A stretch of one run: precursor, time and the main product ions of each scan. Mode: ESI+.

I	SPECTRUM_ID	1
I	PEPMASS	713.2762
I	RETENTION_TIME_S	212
|M/Z|norm. int.|
|---|---|
|248.094|4|
|265.085|7|
|323.048|29|
|340.163|4|
|381.143|6|
|412.147|4|
|413.209|100|
|414.215|18|
|443.253|6|
|635.359|4|
$$$$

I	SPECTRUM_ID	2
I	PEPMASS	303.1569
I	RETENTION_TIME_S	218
|M/Z|norm. int.|
|---|---|
|147.002|5|
|148.993|4|
|159.076|3|
|165.009|6|
|165.064|7|
|168.059|4|
|171.076|3|
|173.041|4|
|185.062|3|
|197.060|5|
|198.065|4|
|201.099|3|
|211.071|5|
|213.040|5|
|214.062|12|
|215.027|3|
|215.058|5|
|220.045|3|
|225.006|14|
|225.081|4|
|226.071|4|
|227.034|4|
|227.068|5|
|233.077|3|
|239.074|3|
|242.055|8|
|245.059|5|
|252.050|3|
|256.070|7|
|257.083|11|
|265.134|3|
|270.055|3|
|283.058|3|
|285.076|100|
|286.078|19|
|287.073|3|
$$$$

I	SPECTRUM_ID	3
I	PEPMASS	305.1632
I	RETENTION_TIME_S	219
|M/Z|norm. int.|
|---|---|
|137.021|8|
|146.981|11|
|146.998|16|
|152.065|10|
|154.085|8|
|165.008|10|
|165.055|12|
|168.053|9|
|172.081|6|
|184.056|6|
|187.072|6|
|198.068|7|
|199.071|8|
|203.076|7|
|205.056|8|
|213.056|10|
|214.055|25|
|215.070|8|
|219.063|8|
|225.008|11|
|225.056|6|
|225.083|7|
|227.022|13|
|227.075|18|
|228.075|13|
|229.081|7|
|242.062|19|
|243.054|7|
|245.085|11|
|256.073|9|
|257.068|20|
|257.083|15|
|267.077|10|
|270.057|9|
|285.073|100|
|286.077|37|
$$$$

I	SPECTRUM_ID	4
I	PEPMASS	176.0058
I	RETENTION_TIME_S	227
|M/Z|norm. int.|
|---|---|
|46.950|4|
|90.980|3|
|97.994|24|
|98.987|5|
|99.985|9|
|100.998|5|
|107.000|54|
|107.998|8|
|108.996|4|
|116.006|100|
|117.005|11|
|118.006|3|
|125.010|15|
|129.988|5|
|134.981|2|
|137.001|58|
|137.999|11|
|138.994|3|
|140.002|3|
|146.006|64|
|147.002|12|
|147.999|3|
$$$$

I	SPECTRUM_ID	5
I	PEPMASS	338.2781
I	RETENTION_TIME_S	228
|M/Z|norm. int.|
|---|---|
|101.947|23|
|116.075|6|
|142.079|6|
|152.120|6|
|154.135|12|
|179.963|20|
|182.904|6|
|194.999|6|
|197.973|17|
|215.987|11|
|226.155|79|
|227.147|6|
|257.977|18|
|261.066|6|
|288.092|6|
|301.047|5|
|338.278|100|
$$$$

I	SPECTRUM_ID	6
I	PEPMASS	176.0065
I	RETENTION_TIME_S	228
|M/Z|norm. int.|
|---|---|
|89.977|5|
|90.986|5|
|97.995|54|
|98.995|10|
|99.990|14|
|101.005|4|
|106.921|4|
|107.000|99|
|107.995|21|
|108.991|15|
|116.005|100|
|117.005|20|
|118.001|15|
|118.948|4|
|125.012|12|
|134.978|8|
|137.001|83|
|138.001|13|
|138.951|4|
|138.995|6|
|146.007|90|
|147.006|30|
|147.992|5|
|154.999|6|
$$$$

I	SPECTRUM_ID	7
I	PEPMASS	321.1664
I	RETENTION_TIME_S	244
|M/Z|norm. int.|
|---|---|
|162.973|63|
|163.976|14|
|164.968|18|
|180.986|21|
|181.977|6|
|195.034|6|
|198.988|9|
|233.060|11|
|240.986|34|
|241.970|10|
|241.977|10|
|241.989|12|
|242.977|10|
|281.177|5|
|321.164|100|
$$$$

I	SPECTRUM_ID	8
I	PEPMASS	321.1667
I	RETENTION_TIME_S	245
|M/Z|norm. int.|
|---|---|
|147.952|5|
|148.960|8|
|161.056|5|
|162.974|39|
|163.975|6|
|164.967|7|
|180.983|33|
|181.996|4|
|195.019|4|
|198.991|7|
|223.180|5|
|240.979|32|
|241.991|9|
|242.988|11|
|245.088|5|
|285.144|4|
|304.067|5|
|321.170|100|
$$$$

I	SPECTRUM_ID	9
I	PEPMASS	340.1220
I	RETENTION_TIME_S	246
|M/Z|norm. int.|
|---|---|
|125.127|7|
|142.953|8|
|151.033|4|
|159.067|8|
|176.088|10|
|177.014|34|
|181.045|22|
|186.935|6|
|187.088|4|
|189.060|9|
|193.034|8|
|195.024|27|
|197.972|7|
|203.073|7|
|204.073|7|
|219.104|5|
|226.145|5|
|227.059|9|
|229.065|5|
|245.078|62|
|246.086|12|
|247.093|41|
|258.938|5|
|263.026|9|
|263.088|100|
|264.089|7|
|264.945|5|
|265.107|53|
|279.112|12|
|281.172|4|
|293.145|5|
|301.089|5|
|321.149|5|
|323.097|7|
|338.290|5|
$$$$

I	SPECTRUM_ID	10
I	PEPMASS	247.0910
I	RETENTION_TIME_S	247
|M/Z|norm. int.|
|---|---|
|95.045|28|
|128.067|30|
|134.975|67|
|137.056|27|
|141.062|26|
|143.085|26|
|145.060|46|
|151.033|30|
|152.989|28|
|160.023|29|
|163.041|31|
|163.073|40|
|168.919|26|
|168.990|29|
|173.087|30|
|175.043|31|
|175.077|55|
|176.081|51|
|177.011|92|
|177.088|27|
|181.048|76|
|181.082|29|
|186.074|34|
|187.004|34|
|187.079|43|
|189.056|42|
|191.109|69|
|193.046|29|
|195.021|25|
|197.035|30|
|201.088|53|
|204.071|27|
|212.990|29|
|219.088|28|
|231.103|100|
|232.096|28|
$$$$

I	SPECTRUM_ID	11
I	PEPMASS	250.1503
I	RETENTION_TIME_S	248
|M/Z|norm. int.|
|---|---|
|115.051|16|
|133.028|11|
|135.043|25|
|137.054|10|
|144.060|9|
|145.065|9|
|147.043|11|
|147.077|9|
|151.039|14|
|157.060|10|
|158.073|14|
|160.056|9|
|161.057|27|
|162.073|15|
|163.035|20|
|163.070|9|
|167.068|22|
|168.067|9|
|173.096|15|
|174.075|9|
|176.083|21|
|181.047|100|
|182.055|22|
|183.056|11|
|187.076|10|
|189.056|34|
|191.108|19|
|201.087|15|
|203.102|13|
|204.078|22|
|207.060|9|
|213.092|11|
|214.095|9|
|219.099|15|
|231.100|46|
|232.108|13|
$$$$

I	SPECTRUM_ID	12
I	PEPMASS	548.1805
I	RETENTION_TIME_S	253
|M/Z|norm. int.|
|---|---|
|195.027|9|
|205.158|6|
|231.106|7|
|247.081|5|
|265.095|10|
|285.052|6|
|287.088|100|
|288.088|10|
|305.091|20|
|339.079|5|
|419.174|5|
|467.656|7|
|469.275|5|
|476.661|6|
|491.208|6|
|510.196|9|
|529.183|7|
|529.276|8|
|532.232|7|
|545.238|10|
$$$$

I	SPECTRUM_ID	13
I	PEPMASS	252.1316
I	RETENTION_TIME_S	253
|M/Z|norm. int.|
|---|---|
|117.058|3|
|125.028|4|
|135.042|7|
|137.063|4|
|151.035|4|
|153.057|3|
|159.113|2|
|165.017|2|
|181.049|100|
|182.051|17|
|193.932|3|
|221.106|4|
|233.110|5|
|247.101|3|
$$$$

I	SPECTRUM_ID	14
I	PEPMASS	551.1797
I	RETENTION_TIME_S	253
|M/Z|norm. int.|
|---|---|
|161.042|8|
|169.089|5|
|247.084|6|
|285.060|5|
|287.087|100|
|288.073|9|
|288.095|19|
|289.084|6|
|303.036|5|
|305.097|16|
|321.083|6|
|379.109|5|
|397.130|5|
|453.174|7|
|549.318|6|
$$$$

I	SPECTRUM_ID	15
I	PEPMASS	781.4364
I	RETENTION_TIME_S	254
|M/Z|norm. int.|
|---|---|
|113.059|11|
|121.109|9|
|127.041|12|
|129.059|30|
|131.085|9|
|143.082|11|
|145.052|8|
|145.101|11|
|147.070|17|
|147.118|8|
|157.099|21|
|159.119|8|
|161.131|14|
|163.105|7|
|171.102|8|
|173.129|11|
|185.125|14|
|187.062|12|
|205.066|8|
|211.153|8|
|233.115|10|
|237.063|11|
|253.198|74|
|254.202|17|
|269.181|10|
|271.211|21|
|315.126|8|
|351.123|8|
|396.301|9|
|635.385|11|
|703.405|12|
|705.388|10|
|763.411|29|
|764.390|9|
|764.434|14|
|781.442|100|
$$$$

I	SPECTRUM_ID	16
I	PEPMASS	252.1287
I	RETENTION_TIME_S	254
|M/Z|norm. int.|
|---|---|
|103.969|3|
|121.029|4|
|123.006|3|
|125.028|2|
|125.054|2|
|135.044|5|
|137.020|3|
|137.049|3|
|149.017|3|
|159.114|3|
|163.012|2|
|165.020|3|
|177.013|3|
|181.050|100|
|182.051|12|
|183.055|3|
|200.031|3|
|205.101|2|
|207.000|3|
|215.101|5|
|233.120|3|
|247.105|3|
|252.126|7|
$$$$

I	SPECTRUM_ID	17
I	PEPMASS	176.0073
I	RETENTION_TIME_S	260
|M/Z|norm. int.|
|---|---|
|89.978|5|
|90.984|3|
|92.986|4|
|97.994|34|
|98.990|8|
|99.988|6|
|101.004|2|
|107.000|61|
|107.993|5|
|108.993|9|
|112.988|4|
|116.006|100|
|116.976|3|
|117.004|17|
|118.001|8|
|125.013|18|
|126.006|3|
|134.983|5|
|137.001|59|
|138.001|5|
|141.008|3|
|146.008|72|
|147.005|20|
|149.025|5|
$$$$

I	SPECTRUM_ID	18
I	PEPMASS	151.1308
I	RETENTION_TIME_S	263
|M/Z|norm. int.|
|---|---|
|99.014|6|
|108.015|6|
|118.065|5|
|119.073|8|
|120.076|19|
|129.015|5|
|134.097|45|
|135.105|100|
|136.105|13|
|138.016|6|
|148.099|5|
|151.128|24|
$$$$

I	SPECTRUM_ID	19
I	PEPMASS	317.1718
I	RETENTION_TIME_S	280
|M/Z|norm. int.|
|---|---|
|116.968|6|
|134.971|3|
|147.950|6|
|156.934|5|
|158.938|3|
|162.974|100|
|163.981|3|
|166.983|3|
|180.980|49|
|181.994|3|
|203.065|3|
|215.067|3|
|239.155|15|
|240.169|5|
|240.987|30|
|241.991|4|
|258.994|3|
|263.113|3|
|279.234|3|
|299.147|3|
$$$$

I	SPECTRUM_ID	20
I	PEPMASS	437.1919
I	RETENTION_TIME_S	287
|M/Z|norm. int.|
|---|---|
|173.084|6|
|235.122|5|
|359.214|4|
|437.189|100|
$$$$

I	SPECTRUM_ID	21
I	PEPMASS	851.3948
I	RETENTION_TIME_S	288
|M/Z|norm. int.|
|---|---|
|303.122|5|
|437.189|100|
|438.194|28|
|439.157|9|
|439.199|12|
|808.015|8|
$$$$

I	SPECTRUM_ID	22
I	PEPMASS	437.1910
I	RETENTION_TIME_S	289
|M/Z|norm. int.|
|---|---|
|303.093|5|
|338.927|5|
|437.190|100|
$$$$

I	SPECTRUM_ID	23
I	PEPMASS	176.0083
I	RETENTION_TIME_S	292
|M/Z|norm. int.|
|---|---|
|89.982|4|
|90.983|6|
|97.995|33|
|98.992|4|
|99.988|4|
|106.999|68|
|107.994|9|
|116.005|100|
|117.004|12|
|125.010|15|
|126.008|5|
|136.999|46|
|137.996|16|
|140.007|4|
|146.006|73|
|147.006|31|
|147.998|6|
|155.019|6|
|156.969|5|
$$$$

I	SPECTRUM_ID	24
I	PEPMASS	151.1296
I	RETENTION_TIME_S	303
|M/Z|norm. int.|
|---|---|
|108.006|8|
|120.081|11|
|134.096|52|
|135.104|100|
|136.107|23|
|137.114|5|
|149.126|4|
$$$$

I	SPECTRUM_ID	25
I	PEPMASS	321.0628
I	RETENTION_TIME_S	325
|M/Z|norm. int.|
|---|---|
|134.975|5|
|155.068|4|
|162.974|100|
|163.977|5|
|164.970|7|
|166.965|10|
|180.984|33|
|181.983|4|
|182.982|9|
|199.998|8|
|235.127|6|
|240.987|37|
|242.000|11|
|242.981|13|
|319.142|7|
$$$$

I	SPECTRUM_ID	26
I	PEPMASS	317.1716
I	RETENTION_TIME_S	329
|M/Z|norm. int.|
|---|---|
|162.973|100|
|163.977|9|
|180.984|43|
|181.040|6|
|189.057|9|
|191.064|5|
|198.980|10|
|199.003|8|
|203.072|8|
|240.988|46|
|247.095|6|
|247.123|8|
|256.120|10|
|258.986|5|
|261.110|6|
|286.111|7|
|299.138|9|
|299.167|11|
|301.182|5|
$$$$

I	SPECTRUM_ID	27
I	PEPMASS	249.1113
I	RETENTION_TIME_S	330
|M/Z|norm. int.|
|---|---|
|60.923|6|
|96.050|5|
|103.051|6|
|105.074|6|
|108.018|6|
|119.011|5|
|121.067|5|
|136.018|10|
|141.061|6|
|147.011|10|
|148.009|5|
|149.010|5|
|151.040|50|
|152.042|12|
|153.072|5|
|160.081|5|
|162.969|5|
|163.059|6|
|164.062|5|
|165.055|10|
|168.993|8|
|173.064|5|
|177.026|5|
|177.057|11|
|179.033|100|
|180.036|13|
|181.040|5|
|193.045|5|
|195.065|9|
|197.041|13|
|201.051|19|
|207.058|12|
|215.058|6|
|221.098|5|
|247.090|32|
|249.108|61|
$$$$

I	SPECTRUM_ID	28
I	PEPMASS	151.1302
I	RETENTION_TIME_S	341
|M/Z|norm. int.|
|---|---|
|93.060|14|
|108.020|14|
|120.081|13|
|123.979|7|
|129.009|7|
|134.097|32|
|135.103|100|
|136.110|8|
|138.022|17|
|151.131|47|
$$$$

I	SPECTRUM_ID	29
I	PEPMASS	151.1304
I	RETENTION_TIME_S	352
|M/Z|norm. int.|
|---|---|
|106.066|5|
|119.071|6|
|120.081|6|
|123.011|6|
|130.012|7|
|134.096|35|
|135.102|100|
|136.106|11|
|137.104|9|
|138.019|5|
|149.119|5|
|151.130|27|
$$$$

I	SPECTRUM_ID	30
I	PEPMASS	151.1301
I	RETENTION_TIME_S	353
|M/Z|norm. int.|
|---|---|
|106.065|8|
|108.016|12|
|117.070|10|
|120.082|24|
|134.097|51|
|134.943|8|
|135.103|100|
|136.104|24|
|138.018|9|
|139.015|9|
|148.109|9|
|151.131|44|
$$$$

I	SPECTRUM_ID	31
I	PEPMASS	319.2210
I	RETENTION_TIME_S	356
|M/Z|norm. int.|
|---|---|
|134.982|8|
|162.972|100|
|163.977|8|
|164.963|12|
|180.981|36|
|240.988|69|
|241.989|11|
|242.971|5|
|242.990|9|
|258.983|7|
|319.225|7|
$$$$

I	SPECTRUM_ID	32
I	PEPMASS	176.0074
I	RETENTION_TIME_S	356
|M/Z|norm. int.|
|---|---|
|97.994|40|
|98.992|6|
|99.985|4|
|100.986|7|
|101.009|5|
|106.999|50|
|107.996|13|
|108.996|16|
|116.005|100|
|117.003|15|
|119.914|4|
|125.007|6|
|126.012|5|
|136.999|57|
|137.078|7|
|137.999|12|
|139.001|6|
|146.006|69|
|147.004|16|
|147.995|4|
|149.026|5|
|156.962|8|
$$$$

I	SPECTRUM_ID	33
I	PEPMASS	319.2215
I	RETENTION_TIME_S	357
|M/Z|norm. int.|
|---|---|
|134.987|5|
|162.974|100|
|163.975|7|
|164.973|10|
|180.983|41|
|181.986|7|
|182.988|13|
|198.989|6|
|240.987|43|
|241.995|9|
|242.977|8|
|243.983|5|
|258.996|9|
$$$$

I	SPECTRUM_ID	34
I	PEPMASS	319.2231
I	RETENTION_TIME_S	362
|M/Z|norm. int.|
|---|---|
|147.938|6|
|162.973|100|
|164.968|4|
|180.985|39|
|182.986|8|
|198.993|15|
|240.986|31|
|241.995|12|
|242.985|8|
|243.135|4|
|257.138|10|
|258.983|9|
|319.221|9|
$$$$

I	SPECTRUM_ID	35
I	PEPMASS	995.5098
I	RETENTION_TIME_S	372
|M/Z|norm. int.|
|---|---|
|251.167|6|
|488.327|5|
|508.185|8|
|509.250|100|
|510.241|35|
|511.253|8|
|512.251|8|
|513.388|4|
|525.185|6|
|527.193|6|
|527.263|10|
|528.211|4|
|528.256|11|
|995.502|17|
$$$$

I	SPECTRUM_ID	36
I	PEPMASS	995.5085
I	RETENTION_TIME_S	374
|M/Z|norm. int.|
|---|---|
|205.159|3|
|488.232|3|
|507.156|3|
|508.173|4|
|508.241|3|
|509.248|100|
|509.339|4|
|510.247|43|
|511.253|9|
|512.218|4|
|527.244|21|
|528.252|8|
|529.255|6|
|651.337|5|
|995.513|16|
$$$$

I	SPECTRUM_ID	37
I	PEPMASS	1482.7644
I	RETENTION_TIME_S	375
|M/Z|norm. int.|
|---|---|
|508.994|4|
|509.249|100|
|510.255|50|
|511.211|7|
|511.265|11|
|527.259|12|
|528.250|4|
|993.413|3|
|995.514|54|
|996.510|41|
|997.445|7|
|997.514|17|
|998.437|3|
|998.504|7|
|998.554|10|
|999.525|4|
$$$$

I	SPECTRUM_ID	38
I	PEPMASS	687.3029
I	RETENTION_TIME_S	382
|M/Z|norm. int.|
|---|---|
|171.065|3|
|219.083|2|
|255.113|3|
|287.159|2|
|297.153|3|
|327.115|4|
|337.135|3|
|338.124|3|
|338.152|2|
|345.130|4|
|352.136|10|
|353.118|4|
|353.149|4|
|354.141|3|
|355.148|100|
|356.154|26|
|357.161|6|
|371.095|4|
|371.119|5|
|373.132|3|
|389.115|3|
|390.112|3|
|393.126|2|
|518.217|8|
|518.713|5|
|519.218|3|
|520.212|4|
|687.303|3|
$$$$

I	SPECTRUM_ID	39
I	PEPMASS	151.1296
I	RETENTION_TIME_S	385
|M/Z|norm. int.|
|---|---|
|91.052|8|
|108.015|10|
|108.074|5|
|109.998|7|
|118.058|6|
|120.080|17|
|121.084|5|
|134.097|36|
|135.101|100|
|136.101|11|
|151.132|30|
$$$$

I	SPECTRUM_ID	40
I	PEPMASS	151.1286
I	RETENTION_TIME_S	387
|M/Z|norm. int.|
|---|---|
|120.082|17|
|129.997|7|
|134.094|47|
|135.103|100|
|136.108|18|
|138.006|5|
|149.116|5|
|151.128|24|
$$$$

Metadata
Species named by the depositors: Fungi
MS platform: maXis
Study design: A collection of fungal isolates from varied environments profiled by LC-MS on a maXis instrument for the GNPS platform.
Method: maXis
Title: Fungi Collection
Keywords: Fungi
